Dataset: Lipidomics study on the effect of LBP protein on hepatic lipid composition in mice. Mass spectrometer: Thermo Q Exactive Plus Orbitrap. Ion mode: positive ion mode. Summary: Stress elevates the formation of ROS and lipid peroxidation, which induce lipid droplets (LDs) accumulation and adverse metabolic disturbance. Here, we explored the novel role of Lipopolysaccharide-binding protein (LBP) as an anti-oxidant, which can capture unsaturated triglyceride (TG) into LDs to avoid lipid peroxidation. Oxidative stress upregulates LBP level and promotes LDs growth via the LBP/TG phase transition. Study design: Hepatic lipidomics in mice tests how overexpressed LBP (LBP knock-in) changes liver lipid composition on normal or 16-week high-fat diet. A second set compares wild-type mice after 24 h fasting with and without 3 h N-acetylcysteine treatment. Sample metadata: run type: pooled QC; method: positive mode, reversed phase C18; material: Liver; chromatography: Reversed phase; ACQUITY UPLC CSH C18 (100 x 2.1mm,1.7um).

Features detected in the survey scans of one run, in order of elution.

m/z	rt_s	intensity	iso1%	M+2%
318.2415	91	1.5e6	24	-
576.4126	91	9.7e5	36	-
556.2822	93	6.3e5	38	-
658.3131	93	6.3e5	43	-
652.2957	93	5.3e5	-	-
540.3082	93	4.7e5	24	-
674.2859	93	4.3e5	-	-
506.2670	93	3.8e5	-	-
516.3921	93	3.8e5	-	-
296.2595	94	4.6e6	18	-
532.3867	94	2.1e6	30	6
278.2488	94	2.0e6	23	-
570.2592	94	5.6e5	36	-
509.2895	94	5.4e5	34	-
261.2223	94	5.3e5	27	-
493.3153	94	3.9e5	-	-
476.2789	94	3.5e5	-	-
548.2770	95	2.4e6	33	9
468.3105	95	2.2e6	22	-
341.3173	95	1.3e6	29	-
1133.6595	95	1.1e6	72	43
279.1601	95	9.3e5	-	-
564.2506	95	8.3e5	27	-
634.3129	95	6.8e5	25	21
628.2951	95	5.7e5	-	-
650.2855	95	4.3e5	-	-
1157.6610	95	4.0e5	70	-
444.3337	96	4.4e6	29	5
488.3603	96	3.3e6	29	-
428.3386	96	7.7e5	-	-
472.3648	96	6.3e5	42	-
1125.6334	96	6.3e5	42	-
1149.6332	96	4.5e5	-	-
465.2632	96	3.5e5	-	-
400.3073	97	3.8e6	31	-
383.2804	97	8.8e5	-	-
385.2751	97	7.8e5	30	-
405.2629	97	4.0e5	-	-
572.3372	97	3.7e5	-	-
449.2890	97	3.5e5	-	-
